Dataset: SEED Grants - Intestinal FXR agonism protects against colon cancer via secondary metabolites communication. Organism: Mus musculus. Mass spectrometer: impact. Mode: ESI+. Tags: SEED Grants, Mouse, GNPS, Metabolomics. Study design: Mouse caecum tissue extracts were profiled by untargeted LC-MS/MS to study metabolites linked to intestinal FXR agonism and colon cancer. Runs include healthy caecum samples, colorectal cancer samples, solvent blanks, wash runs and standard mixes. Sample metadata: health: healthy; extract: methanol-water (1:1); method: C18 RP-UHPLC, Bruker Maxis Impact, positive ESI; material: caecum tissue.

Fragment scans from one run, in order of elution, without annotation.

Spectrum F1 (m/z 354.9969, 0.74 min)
Ion m/z | Intensity
--- | ---
176.967 | 100.0
194.976 | 61.5
158.956 | 25.5
222.973 | 20.4
219.077 | 13.3
204.960 | 8.5
128.963 | 7.1
224.974 | 7.1
132.044 | 7.0
146.975 | 6.9
144.976 | 6.4
196.974 | 6.2
195.975 | 5.9
190.046 | 5.6
146.060 | 5.2
338.130 | 5.1
210.039 | 5.1
158.058 | 5.0
200.969 | 4.8
178.961 | 4.6
178.107 | 4.5
206.961 | 4.4
144.083 | 4.3
157.073 | 4.2
239.076 | 4.2
201.096 | 4.1
107.085 | 4.1
138.949 | 4.1
223.109 | 4.0
275.118 | 4.0
172.075 | 3.9
178.085 | 3.8
134.058 | 3.8
177.074 | 3.8
129.103 | 3.7
130.065 | 3.7

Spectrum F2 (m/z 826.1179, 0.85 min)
Ion m/z | Intensity
--- | ---
622.028 | 100.0
188.070 | 27.2
623.031 | 12.9
205.097 | 8.2
189.072 | 3.9

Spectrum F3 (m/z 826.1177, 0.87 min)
Ion m/z | Intensity
--- | ---
622.029 | 100.0
188.071 | 29.4
623.032 | 14.7
205.097 | 9.9
146.059 | 3.3
189.073 | 3.2

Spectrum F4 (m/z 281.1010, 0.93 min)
Ion m/z | Intensity
--- | ---
136.062 | 100.0
162.041 | 55.2
279.133 | 17.3
119.036 | 16.4
163.046 | 10.7
180.106 | 8.2
181.097 | 7.8
151.086 | 7.6
120.080 | 7.5
166.088 | 7.4
137.062 | 7.0
190.101 | 6.3
137.047 | 5.7
237.089 | 5.7
189.138 | 5.6
218.117 | 5.4
235.141 | 5.4
133.063 | 5.3
84.078 | 5.2
164.032 | 5.1
117.069 | 5.0
182.081 | 4.9
134.093 | 4.9
188.071 | 4.9
87.035 | 4.8
235.112 | 4.7
189.100 | 4.7
145.061 | 4.6
138.050 | 4.4
175.083 | 4.4
147.096 | 4.3
230.137 | 4.2
99.041 | 4.2
233.088 | 4.2
105.069 | 4.1
146.054 | 4.0

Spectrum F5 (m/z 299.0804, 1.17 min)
Ion m/z | Intensity
--- | ---
137.044 | 100.0
145.028 | 19.3
297.188 | 15.3
138.050 | 11.6
181.043 | 9.6
126.054 | 9.3
121.084 | 8.2
297.136 | 8.1
283.112 | 8.0
139.080 | 6.9
146.034 | 6.9
169.097 | 6.6
222.075 | 6.4
121.067 | 6.4
210.987 | 6.1
130.090 | 5.9
219.137 | 5.7
173.057 | 5.6
148.070 | 5.5
171.081 | 5.5
120.080 | 5.4
186.135 | 5.4
117.037 | 5.3
182.108 | 5.3
156.101 | 5.1
167.066 | 5.1
189.098 | 5.1
128.045 | 5.0
136.037 | 5.0
148.112 | 5.0
180.000 | 5.0
95.060 | 4.9
113.040 | 4.9
276.045 | 4.8
92.054 | 4.8
134.098 | 4.8

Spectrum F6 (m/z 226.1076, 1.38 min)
Ion m/z | Intensity
--- | ---
162.055 | 100.0
144.047 | 46.4
134.059 | 19.8
126.055 | 16.4
163.057 | 13.3
136.079 | 10.3
127.056 | 6.9
116.047 | 6.2
226.110 | 6.0
134.023 | 5.6
183.095 | 5.6
92.050 | 4.6
107.086 | 4.6
132.081 | 4.5
156.078 | 4.3
119.049 | 4.3
207.075 | 4.2
192.031 | 4.1
93.070 | 4.0
153.100 | 4.0
163.117 | 3.9
90.041 | 3.8
159.088 | 3.7
118.067 | 3.5
160.970 | 3.5
131.049 | 3.5
200.852 | 3.4
145.055 | 3.4
133.099 | 3.3
181.072 | 3.3
148.039 | 3.3
179.083 | 3.3
138.130 | 3.2
195.055 | 3.2
136.952 | 3.2
202.019 | 3.1

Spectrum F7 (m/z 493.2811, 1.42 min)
Ion m/z | Intensity
--- | ---
493.280 | 100.0
155.119 | 23.6
251.070 | 17.8
476.249 | 17.6
112.114 | 15.0
348.125 | 14.7
144.076 | 13.8
265.083 | 12.2
229.207 | 11.9
464.253 | 11.7
198.154 | 11.5
84.082 | 9.2
238.155 | 8.9
203.105 | 8.7
369.178 | 7.8
214.079 | 7.1
477.265 | 7.0
120.082 | 6.9
419.198 | 6.9
230.122 | 6.6
252.121 | 6.6
240.167 | 6.6
129.148 | 6.2
338.054 | 6.0
158.083 | 5.7
478.270 | 5.7
285.100 | 5.6
238.088 | 5.5
444.344 | 5.5
206.073 | 5.5
420.222 | 5.4
212.180 | 5.3
256.065 | 5.3
99.098 | 5.3
114.074 | 5.3
371.187 | 5.3

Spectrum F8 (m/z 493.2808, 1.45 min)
Ion m/z | Intensity
--- | ---
493.283 | 100.0
129.139 | 22.1
240.170 | 19.9
476.251 | 16.4
212.174 | 16.1
419.202 | 12.2
251.073 | 11.0
265.086 | 10.4
197.132 | 9.8
279.103 | 9.5
283.015 | 9.2
213.122 | 8.9
348.117 | 8.8
210.125 | 8.7
457.243 | 8.7
477.251 | 8.5
229.203 | 8.3
269.054 | 8.3
491.171 | 8.3
144.075 | 8.3
247.078 | 8.3
112.111 | 8.2
245.097 | 8.1
464.250 | 7.8
98.106 | 7.4
183.059 | 7.3
235.100 | 7.3
364.209 | 7.3
275.095 | 7.2
331.219 | 7.2
303.113 | 7.1
243.137 | 7.0
450.118 | 7.0
313.027 | 7.0
218.110 | 6.9
250.082 | 6.9

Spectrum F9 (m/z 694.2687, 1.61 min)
Ion m/z | Intensity
--- | ---
138.055 | 100.0
168.065 | 79.1
622.030 | 56.6
419.166 | 36.4
169.066 | 17.9
144.066 | 16.1
186.072 | 15.1
126.054 | 12.1
623.031 | 10.3
420.168 | 9.0
333.158 | 7.5
234.091 | 7.0
421.167 | 6.8
485.143 | 6.8
295.102 | 6.5
224.088 | 6.5
653.269 | 6.4
372.164 | 6.4
416.185 | 6.4
125.072 | 6.2
426.111 | 6.2
294.094 | 6.2
188.095 | 6.1
628.890 | 6.1
604.110 | 6.1
544.122 | 5.8
497.218 | 5.8
532.547 | 5.7
559.023 | 5.7
659.277 | 5.7
149.057 | 5.6
137.889 | 5.6
162.107 | 5.6
582.134 | 5.6
645.220 | 5.5
326.122 | 5.4

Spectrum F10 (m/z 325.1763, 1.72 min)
Ion m/z | Intensity
--- | ---
207.113 | 100.0
325.179 | 37.0
189.104 | 21.0
208.116 | 16.7
130.067 | 8.2
247.138 | 8.0
199.054 | 7.6
175.038 | 7.3
82.067 | 6.4
192.078 | 6.2
164.032 | 6.2
107.063 | 6.1
214.945 | 5.9
153.033 | 5.7
182.086 | 5.5
242.093 | 5.5
316.199 | 5.5
262.056 | 5.4
277.169 | 5.3
267.064 | 5.2
294.184 | 5.1
133.102 | 5.0
184.066 | 5.0
189.062 | 4.9
178.105 | 4.8
194.084 | 4.7
219.099 | 4.6
132.080 | 4.5
176.109 | 4.4
185.097 | 4.4
288.114 | 4.4
137.069 | 4.4
283.178 | 4.3
112.076 | 4.2
170.097 | 4.2
214.073 | 4.2

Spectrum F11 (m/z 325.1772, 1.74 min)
Ion m/z | Intensity
--- | ---
207.112 | 100.0
325.176 | 45.4
107.061 | 15.3
208.114 | 14.1
189.096 | 10.9
225.128 | 10.7
281.153 | 10.4
108.063 | 7.8
216.100 | 7.1
190.003 | 6.9
120.070 | 6.7
301.099 | 6.7
101.062 | 6.6
323.127 | 6.5
244.181 | 6.2
104.052 | 6.1
110.069 | 5.7
82.074 | 5.6
163.055 | 5.6
260.162 | 5.6
168.095 | 5.4
148.077 | 5.3
121.031 | 5.3
132.011 | 5.3
136.070 | 5.3
167.118 | 5.2
178.053 | 5.2
210.141 | 5.2
265.153 | 5.2
206.104 | 5.1
149.095 | 5.0
123.080 | 4.9
182.119 | 4.7
280.174 | 4.7
186.035 | 4.7
226.123 | 4.7

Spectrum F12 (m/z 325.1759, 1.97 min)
Ion m/z | Intensity
--- | ---
207.113 | 100.0
325.177 | 45.8
189.103 | 11.2
107.059 | 11.0
108.047 | 6.7
101.058 | 5.9
208.115 | 5.4
163.091 | 4.0
225.125 | 3.6
111.026 | 3.5
197.058 | 3.3
172.037 | 3.1
144.080 | 3.0

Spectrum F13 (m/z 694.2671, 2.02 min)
Ion m/z | Intensity
--- | ---
138.055 | 100.0
168.065 | 55.0
419.164 | 32.7
622.028 | 28.3
126.057 | 24.9
204.086 | 15.9
139.056 | 7.5
420.177 | 7.5
623.030 | 6.8
144.065 | 6.5
169.070 | 6.4
186.072 | 5.7
234.096 | 3.4
187.074 | 3.0

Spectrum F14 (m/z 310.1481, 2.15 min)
Ion m/z | Intensity
--- | ---
146.028 | 100.0
310.146 | 32.9
100.021 | 31.9
105.000 | 18.2
162.077 | 8.6
147.065 | 8.2
143.080 | 8.1
262.135 | 7.9
175.081 | 7.7
188.072 | 7.6
114.091 | 7.1
148.021 | 6.9
116.016 | 6.7
187.115 | 6.7
95.040 | 6.6
181.067 | 6.5
86.989 | 6.5
196.139 | 6.5
308.203 | 6.5
189.044 | 6.4
204.065 | 6.3
148.037 | 6.3
148.085 | 6.3
121.060 | 6.2
120.078 | 5.9
162.054 | 5.9
194.167 | 5.9
198.089 | 5.9
136.075 | 5.8
175.101 | 5.8
194.063 | 5.8
292.166 | 5.8
182.125 | 5.7
146.063 | 5.7
210.103 | 5.6
121.039 | 5.5

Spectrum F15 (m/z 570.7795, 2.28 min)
Ion m/z | Intensity
--- | ---
136.077 | 100.0
249.161 | 34.2
547.288 | 21.6
295.094 | 18.1
286.147 | 17.5
561.779 | 15.0
158.095 | 14.7
460.248 | 14.2
382.107 | 14.0
189.079 | 13.8
217.111 | 13.8
112.091 | 13.2
173.089 | 12.5
356.194 | 12.0
231.079 | 11.1
204.137 | 10.9
239.080 | 10.9
230.057 | 10.7
227.117 | 10.6
252.150 | 10.6
206.054 | 10.5
296.100 | 10.4
521.224 | 10.4
433.115 | 10.1
458.216 | 9.9
563.943 | 9.9
216.103 | 9.7
358.149 | 9.7
568.204 | 9.6
491.199 | 9.6
130.050 | 9.3
205.051 | 9.3
296.181 | 9.3
408.045 | 9.3
151.041 | 9.1
163.097 | 9.1

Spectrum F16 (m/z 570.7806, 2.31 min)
Ion m/z | Intensity
--- | ---
136.076 | 100.0
249.160 | 62.5
547.287 | 29.3
137.079 | 29.1
189.083 | 19.2
217.119 | 18.3
250.161 | 18.3
277.154 | 18.3
115.082 | 16.5
86.097 | 14.2
240.099 | 13.1
217.081 | 12.8
460.246 | 12.5
130.047 | 12.2
161.091 | 12.1
304.114 | 12.1
238.080 | 11.9
175.072 | 11.2
300.120 | 10.8
126.052 | 10.7
172.075 | 10.7
144.063 | 10.3
487.485 | 10.3
213.089 | 10.2
199.075 | 10.0
119.046 | 9.5
356.189 | 9.3
548.292 | 9.2
411.093 | 8.9
384.118 | 8.7
332.179 | 8.6
182.095 | 8.2
530.267 | 8.2
494.198 | 8.1
431.152 | 7.6
437.191 | 7.6

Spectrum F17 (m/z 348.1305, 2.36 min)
Ion m/z | Intensity
--- | ---
348.130 | 100.0
330.116 | 87.6
132.045 | 60.8
244.105 | 38.6
311.101 | 29.7
211.085 | 28.8
301.119 | 17.5
293.092 | 17.4
195.091 | 17.0
329.107 | 16.6
331.119 | 16.1
137.051 | 16.0
193.074 | 14.3
283.109 | 12.0
265.099 | 11.8
245.112 | 11.6
237.095 | 10.8
239.079 | 10.7
206.082 | 8.9
146.058 | 8.4
221.074 | 8.2
110.072 | 8.0
216.114 | 7.9
129.098 | 7.3
219.090 | 7.3
258.154 | 7.2
251.079 | 6.9
313.095 | 6.7
207.088 | 6.1
120.082 | 6.1
166.087 | 5.8
201.098 | 5.8
191.082 | 5.8
270.078 | 5.7
131.063 | 5.7
133.046 | 5.5

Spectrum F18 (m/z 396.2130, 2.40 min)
Ion m/z | Intensity
--- | ---
352.187 | 100.0
334.178 | 46.6
136.075 | 31.1
110.070 | 28.7
316.162 | 20.2
187.144 | 19.2
120.080 | 16.9
209.097 | 15.8
84.045 | 15.7
129.103 | 15.2
203.067 | 15.0
394.201 | 14.2
179.095 | 13.1
188.072 | 12.9
233.091 | 12.9
248.083 | 12.9
298.101 | 12.7
170.067 | 12.6
244.090 | 12.5
255.132 | 12.4
137.061 | 12.3
316.200 | 12.0
350.213 | 11.9
353.173 | 11.7
292.150 | 11.5
381.138 | 11.5
271.128 | 11.1
341.145 | 11.0
219.086 | 10.8
335.168 | 10.8
126.060 | 10.6
139.055 | 10.6
181.051 | 10.5
201.106 | 10.5
321.102 | 10.4
317.166 | 10.3

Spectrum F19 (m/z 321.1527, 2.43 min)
Ion m/z | Intensity
--- | ---
203.092 | 100.0
219.112 | 52.9
319.164 | 48.6
321.155 | 46.7
221.103 | 25.2
84.080 | 13.3
185.082 | 12.0
135.069 | 11.9
303.147 | 11.2
275.142 | 10.8
204.098 | 10.6
304.144 | 9.9
291.036 | 9.4
235.113 | 9.0
243.108 | 8.6
182.050 | 8.3
125.119 | 7.9
137.044 | 7.8
198.087 | 7.8
201.102 | 7.4
110.071 | 7.1
122.071 | 7.1
192.015 | 7.1
177.087 | 6.9
242.089 | 6.8
211.144 | 6.8
236.062 | 6.8
283.077 | 6.6
125.069 | 6.5
188.068 | 6.5
158.056 | 6.5
183.036 | 6.5
128.065 | 6.4
178.130 | 6.4
151.116 | 6.4
203.066 | 6.4

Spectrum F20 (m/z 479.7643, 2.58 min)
Ion m/z | Intensity
--- | ---
229.155 | 100.0
235.082 | 67.9
252.110 | 67.5
110.072 | 48.7
277.138 | 39.9
408.204 | 30.3
279.151 | 29.9
365.692 | 28.6
419.215 | 27.6
120.083 | 27.6
136.077 | 25.0
164.093 | 24.9
129.100 | 23.7
391.186 | 23.5
323.167 | 23.3
230.157 | 22.3
253.155 | 20.1
209.091 | 19.8
374.165 | 19.4
295.176 | 19.2
402.182 | 19.2
181.095 | 17.8
212.137 | 17.8
138.063 | 16.9
335.173 | 16.6
218.052 | 16.2
258.146 | 16.0
187.105 | 15.7
165.075 | 15.3
139.076 | 15.0
126.058 | 14.7
349.165 | 14.6
168.079 | 14.0
245.121 | 13.9
276.141 | 13.9
140.077 | 13.6

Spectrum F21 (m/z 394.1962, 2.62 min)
Ion m/z | Intensity
--- | ---
120.083 | 100.0
136.077 | 34.0
110.072 | 20.9
129.100 | 15.5
245.058 | 15.2
157.058 | 15.1
194.085 | 14.2
152.069 | 14.1
205.095 | 12.2
278.065 | 12.0
209.048 | 11.8
329.114 | 11.8
249.134 | 11.6
233.072 | 10.8
260.066 | 10.7
137.106 | 10.7
303.130 | 10.7
171.062 | 10.6
130.109 | 10.3
188.107 | 10.3
233.163 | 10.3
121.086 | 10.1
130.090 | 10.0
185.166 | 10.0
282.164 | 10.0
348.138 | 10.0
112.074 | 9.9
182.078 | 9.8
218.088 | 9.7
281.116 | 9.6
285.047 | 9.6
136.108 | 9.1
183.113 | 8.9
255.065 | 8.9
174.031 | 8.8
203.029 | 8.8

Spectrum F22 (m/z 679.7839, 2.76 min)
Ion m/z | Intensity
--- | ---
150.078 | 100.0
362.084 | 57.2
456.725 | 22.0
151.081 | 14.6
622.031 | 12.3
377.156 | 7.5
678.260 | 7.3
147.076 | 7.2
344.074 | 7.1
679.786 | 6.9
457.235 | 6.8
110.070 | 6.6
363.087 | 6.3
138.055 | 5.9
504.138 | 5.6
152.078 | 5.6
133.050 | 5.2
187.104 | 5.2
478.247 | 5.1
240.134 | 5.0
264.114 | 4.8
448.696 | 4.5
198.069 | 4.3
249.125 | 4.3
269.093 | 4.1
450.209 | 4.0
370.134 | 4.0
213.116 | 3.9
243.135 | 3.9
246.102 | 3.9
243.089 | 3.8
415.113 | 3.8
171.076 | 3.6
487.170 | 3.5
199.104 | 3.5
310.180 | 3.5

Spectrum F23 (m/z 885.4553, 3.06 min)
Ion m/z | Intensity
--- | ---
544.259 | 100.0
885.452 | 46.2
545.264 | 29.7
227.102 | 23.1
284.125 | 22.2
369.210 | 21.9
213.158 | 20.7
397.208 | 18.6
673.304 | 18.1
738.405 | 16.0
480.242 | 13.0
185.166 | 11.7
625.319 | 11.3
395.156 | 9.1
739.406 | 8.7
342.202 | 6.8
526.250 | 6.4
674.310 | 6.3
199.109 | 6.0
209.094 | 5.8
508.236 | 5.7
546.269 | 5.3
338.138 | 4.6
285.131 | 4.2
148.061 | 4.1
171.111 | 4.1
568.292 | 4.1
710.409 | 4.0
867.448 | 3.8
370.219 | 3.5
214.161 | 3.4
447.208 | 3.2
510.285 | 3.2

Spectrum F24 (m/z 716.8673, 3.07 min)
Ion m/z | Intensity
--- | ---
173.128 | 100.0
201.123 | 28.8
315.163 | 20.6
203.138 | 18.9
607.298 | 16.2
598.292 | 14.2
606.798 | 13.9
167.086 | 12.2
86.099 | 12.1
615.796 | 11.6
202.121 | 11.4
200.138 | 10.8
116.072 | 10.8
327.170 | 10.3
530.249 | 9.5
640.352 | 9.5
249.127 | 9.3
715.308 | 9.0
296.193 | 8.9
212.100 | 8.8
313.145 | 8.7
245.115 | 8.7
496.219 | 8.7
101.072 | 8.5
506.740 | 8.5
197.091 | 8.3
715.353 | 8.2
174.130 | 8.1
351.137 | 8.1
546.289 | 8.1
597.783 | 8.1
340.182 | 7.9
349.181 | 7.9
344.188 | 7.9
578.229 | 7.5
641.326 | 7.5

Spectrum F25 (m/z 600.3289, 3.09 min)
Ion m/z | Intensity
--- | ---
159.112 | 100.0
187.107 | 63.8
284.126 | 52.4
185.164 | 38.9
300.192 | 27.1
227.102 | 25.2
369.211 | 24.8
397.205 | 20.1
446.262 | 18.2
213.159 | 18.1
258.144 | 17.1
199.107 | 16.7
147.111 | 15.1
201.121 | 14.6
276.154 | 14.0
86.098 | 12.3
480.245 | 12.3
395.157 | 12.1
229.117 | 11.4
526.252 | 10.5
338.135 | 9.2
209.100 | 9.0
211.146 | 8.2
300.158 | 8.0
575.306 | 7.9
285.126 | 7.3
342.204 | 7.3
413.165 | 7.2
116.072 | 6.8
213.119 | 6.7
129.100 | 6.5
171.113 | 6.5
512.237 | 6.4
114.090 | 6.1
187.069 | 6.1
301.152 | 6.0

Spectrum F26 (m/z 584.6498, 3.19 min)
Ion m/z | Intensity
--- | ---
458.233 | 100.0
136.077 | 57.0
129.101 | 55.6
215.140 | 47.5
110.071 | 31.8
156.079 | 27.6
185.164 | 27.4
213.157 | 26.3
169.094 | 21.1
213.085 | 21.0
211.103 | 20.5
127.086 | 20.3
155.083 | 19.7
263.136 | 19.7
169.133 | 19.3
243.132 | 18.3
384.181 | 17.9
240.127 | 17.6
459.238 | 17.6
159.082 | 17.5
201.122 | 16.4
428.252 | 16.4
256.128 | 16.2
238.120 | 15.8
556.310 | 15.8
378.173 | 15.7
189.081 | 15.6
295.155 | 15.4
129.065 | 15.1
199.111 | 15.1
200.141 | 14.6
239.104 | 14.6
194.050 | 14.5
158.091 | 14.4
226.121 | 14.4
514.264 | 14.4

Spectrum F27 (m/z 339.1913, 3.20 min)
Ion m/z | Intensity
--- | ---
139.050 | 100.0
121.040 | 37.1
140.052 | 10.4
339.190 | 8.3
223.074 | 5.8
95.061 | 4.8
132.083 | 3.6

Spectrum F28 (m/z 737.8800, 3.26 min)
Ion m/z | Intensity
--- | ---
354.168 | 100.0
371.196 | 66.6
230.112 | 66.4
212.103 | 58.3
258.107 | 56.1
622.025 | 55.3
611.315 | 50.7
425.203 | 46.7
512.245 | 43.8
129.106 | 42.3
728.861 | 40.8
173.127 | 39.2
329.146 | 39.2
442.229 | 38.5
353.183 | 38.0
517.272 | 33.6
476.212 | 32.1
321.146 | 30.9
213.083 | 30.8
229.118 | 29.9
187.107 | 29.6
243.127 | 29.0
227.101 | 28.9
201.124 | 28.4
116.070 | 28.1
729.874 | 28.0
456.217 | 27.9
215.135 | 27.3
443.730 | 27.0
441.218 | 26.7
426.212 | 26.4
326.166 | 25.0
590.295 | 25.0
276.152 | 24.9
533.267 | 24.8
120.077 | 24.7

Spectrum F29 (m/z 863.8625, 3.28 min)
Ion m/z | Intensity
--- | ---
274.116 | 100.0
359.140 | 60.3
136.075 | 53.8
302.110 | 52.8
242.077 | 50.1
234.143 | 39.2
420.224 | 36.1
193.097 | 35.3
130.063 | 30.7
159.096 | 27.5
863.864 | 27.1
522.201 | 26.6
360.136 | 25.6
760.373 | 24.5
494.210 | 21.8
817.380 | 21.2
579.210 | 20.9
230.081 | 18.5
713.805 | 18.2
155.081 | 17.9
548.289 | 17.5
110.072 | 16.9
273.128 | 16.1
275.118 | 15.9
138.055 | 15.3
187.088 | 15.3
254.152 | 15.3
120.079 | 15.2
424.155 | 14.8
546.218 | 14.7
336.120 | 14.6
445.175 | 14.1
217.083 | 14.0
777.288 | 13.9
199.186 | 13.8
199.104 | 13.5

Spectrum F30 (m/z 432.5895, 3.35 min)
Ion m/z | Intensity
--- | ---
216.122 | 100.0
159.065 | 20.8
129.102 | 17.1
229.154 | 15.4
284.124 | 12.7
187.108 | 11.5
217.049 | 10.3
115.039 | 9.2
412.219 | 9.0
217.126 | 9.0
123.116 | 8.4
242.142 | 7.8
120.079 | 7.8
173.128 | 7.2
169.095 | 6.9
136.072 | 6.5
430.239 | 6.1
215.102 | 5.4
297.188 | 5.2
201.125 | 5.0
141.101 | 4.9
158.096 | 4.9
209.124 | 4.7
102.091 | 4.6
144.068 | 4.4
115.084 | 4.3
249.070 | 4.2
261.076 | 4.2
413.217 | 4.2
200.136 | 4.1
156.073 | 4.0
285.123 | 3.8
124.117 | 3.8
150.057 | 3.7
183.113 | 3.7
185.097 | 3.7

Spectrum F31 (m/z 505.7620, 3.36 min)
Ion m/z | Intensity
--- | ---
120.080 | 100.0
373.206 | 34.1
267.147 | 23.8
227.101 | 16.7
199.106 | 15.8
258.146 | 15.1
215.139 | 13.0
276.156 | 11.0
474.254 | 10.3
249.126 | 9.0
129.104 | 8.6
277.116 | 8.2
121.085 | 7.9
86.096 | 7.1
243.135 | 6.9
171.112 | 6.3
147.111 | 6.2
197.129 | 6.0
374.209 | 5.8
130.085 | 4.4
136.077 | 4.3
240.133 | 4.3
169.132 | 4.1
337.099 | 3.9
187.141 | 3.8
110.069 | 3.6
245.113 | 3.5
278.122 | 3.5
286.139 | 3.3
186.096 | 3.2
327.167 | 3.2

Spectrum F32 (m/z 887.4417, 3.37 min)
Ion m/z | Intensity
--- | ---
887.446 | 100.0
685.315 | 90.4
572.229 | 67.1
756.356 | 52.1
444.171 | 41.3
258.104 | 38.6
657.319 | 37.9
313.181 | 37.6
426.162 | 35.3
373.134 | 35.2
581.288 | 31.2
242.148 | 28.6
614.271 | 27.0
215.134 | 26.7
116.070 | 26.2
515.210 | 25.8
499.247 | 25.7
430.151 | 23.7
444.280 | 22.3
686.318 | 21.8
512.236 | 21.7
639.320 | 21.6
757.347 | 21.3
573.226 | 21.1
583.265 | 20.1
885.458 | 19.8
203.137 | 19.7
229.122 | 19.7
687.311 | 18.9
586.280 | 18.8
483.187 | 18.7
428.208 | 18.6
640.291 | 18.6
554.217 | 18.2
120.082 | 17.9
244.089 | 17.8

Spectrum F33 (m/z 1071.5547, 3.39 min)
Ion m/z | Intensity
--- | ---
544.260 | 100.0
1071.554 | 41.2
545.262 | 25.9
300.191 | 23.2
399.257 | 16.1
528.301 | 14.8
397.204 | 14.3
673.303 | 13.1
924.503 | 11.2
284.123 | 9.4
227.103 | 9.2
187.107 | 8.3
369.212 | 8.1
714.300 | 7.2
321.142 | 7.0
526.251 | 6.5
546.260 | 6.5
508.236 | 5.6
529.305 | 5.4
811.424 | 5.2
480.242 | 4.8
674.310 | 4.7
925.502 | 4.5
772.374 | 4.2
301.193 | 4.2
415.216 | 4.0
843.343 | 3.7
342.200 | 3.6
398.211 | 3.5
625.316 | 3.2
601.211 | 3.2
697.268 | 3.0

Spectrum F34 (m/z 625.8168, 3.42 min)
Ion m/z | Intensity
--- | ---
623.031 | 100.0
624.032 | 25.3
622.029 | 22.4
120.080 | 17.4
187.144 | 14.0
541.008 | 9.1
183.149 | 5.0
540.005 | 4.9
136.075 | 4.3
267.135 | 3.2
129.102 | 3.1

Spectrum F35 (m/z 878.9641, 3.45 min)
Ion m/z | Intensity
--- | ---
741.392 | 100.0
740.896 | 75.7
183.149 | 51.9
136.077 | 41.3
249.162 | 33.0
326.178 | 32.2
277.158 | 29.3
741.898 | 29.1
375.224 | 28.7
585.361 | 27.7
260.195 | 26.6
878.963 | 26.2
282.180 | 24.0
672.395 | 16.8
211.145 | 15.2
742.386 | 13.4
586.357 | 13.2
619.287 | 12.7
129.102 | 11.9
876.416 | 11.7
732.373 | 11.5
557.162 | 11.4
396.225 | 11.4
130.089 | 10.8
175.120 | 10.5
166.085 | 10.5
283.185 | 10.4
415.100 | 9.6
558.324 | 9.4
374.216 | 9.3
217.078 | 8.7
148.114 | 8.6
732.877 | 8.5
742.424 | 8.5
376.226 | 8.3
298.101 | 8.2

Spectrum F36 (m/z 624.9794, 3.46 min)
Ion m/z | Intensity
--- | ---
622.028 | 100.0
623.031 | 32.0
540.006 | 13.9
477.991 | 6.6
558.015 | 5.5
393.970 | 3.8
475.994 | 3.5
455.988 | 3.2
541.012 | 3.1

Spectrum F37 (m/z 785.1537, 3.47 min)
Ion m/z | Intensity
--- | ---
229.155 | 100.0
183.150 | 86.5
716.118 | 49.7
136.075 | 47.9
249.158 | 47.1
129.102 | 39.2
715.865 | 39.1
716.371 | 31.6
277.152 | 28.5
326.170 | 25.3
230.156 | 23.8
716.616 | 20.2
327.174 | 17.1
201.122 | 16.2
340.122 | 15.8
243.113 | 15.0
439.712 | 14.0
411.259 | 13.8
567.302 | 13.4
357.247 | 12.5
396.213 | 12.5
147.077 | 11.7
213.088 | 11.3
341.158 | 11.0
211.142 | 10.5
282.180 | 10.5
186.081 | 10.4
187.106 | 10.1
454.169 | 10.0
184.154 | 9.7
209.122 | 9.6
671.269 | 9.4
143.115 | 9.4
215.140 | 9.4
250.162 | 9.1
185.091 | 9.0

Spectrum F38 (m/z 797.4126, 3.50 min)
Ion m/z | Intensity
--- | ---
169.132 | 100.0
201.088 | 72.8
173.093 | 51.8
197.128 | 50.0
288.118 | 42.7
226.119 | 40.1
653.855 | 37.1
129.102 | 36.5
344.198 | 36.4
392.214 | 35.8
284.160 | 34.2
185.091 | 30.1
120.081 | 29.7
211.145 | 29.3
697.372 | 28.9
228.133 | 27.4
654.354 | 25.6
797.408 | 24.5
345.176 | 23.8
698.372 | 22.9
456.212 | 21.6
183.148 | 21.2
345.146 | 20.6
443.268 | 20.1
484.239 | 19.9
730.375 | 19.3
455.221 | 19.2
159.093 | 18.2
187.142 | 18.0
736.390 | 17.6
367.163 | 17.1
136.075 | 16.0
654.854 | 16.0
230.113 | 15.8
555.323 | 15.5
572.301 | 15.4

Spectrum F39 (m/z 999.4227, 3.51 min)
Ion m/z | Intensity
--- | ---
387.150 | 100.0
274.103 | 65.4
630.247 | 55.6
234.145 | 46.4
420.222 | 41.5
159.088 | 37.1
254.113 | 34.9
573.234 | 29.6
388.151 | 23.1
631.254 | 20.6
272.124 | 19.4
457.185 | 18.3
183.075 | 17.6
761.365 | 16.6
817.376 | 15.3
244.131 | 14.3
355.121 | 13.7
931.419 | 13.5
187.088 | 12.8
997.452 | 12.8
818.394 | 12.6
495.183 | 12.2
276.111 | 12.1
160.099 | 11.9
990.430 | 11.9
996.620 | 11.8
805.849 | 11.7
574.232 | 11.6
997.019 | 11.5
513.188 | 11.3
369.158 | 11.2
259.099 | 11.1
233.096 | 11.0
863.864 | 11.0
359.150 | 10.8
522.262 | 10.8

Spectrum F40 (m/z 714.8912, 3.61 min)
Ion m/z | Intensity
--- | ---
233.165 | 100.0
261.159 | 96.5
390.203 | 57.4
120.081 | 48.7
299.174 | 47.0
272.161 | 41.1
215.138 | 41.0
355.200 | 34.0
357.214 | 33.5
469.237 | 30.0
129.103 | 27.0
227.101 | 25.9
171.114 | 25.6
570.294 | 22.3
234.165 | 22.2
136.076 | 21.9
456.251 | 21.3
249.120 | 21.2
226.119 | 21.1
243.135 | 20.6
277.124 | 20.5
391.206 | 20.4
446.240 | 18.3
244.128 | 17.4
326.174 | 16.4
197.128 | 16.4
470.242 | 14.3
199.108 | 13.9
276.137 | 13.9
491.248 | 12.9
240.137 | 12.5
187.145 | 12.0
183.123 | 11.8
286.136 | 11.5
143.119 | 11.2
198.126 | 10.9
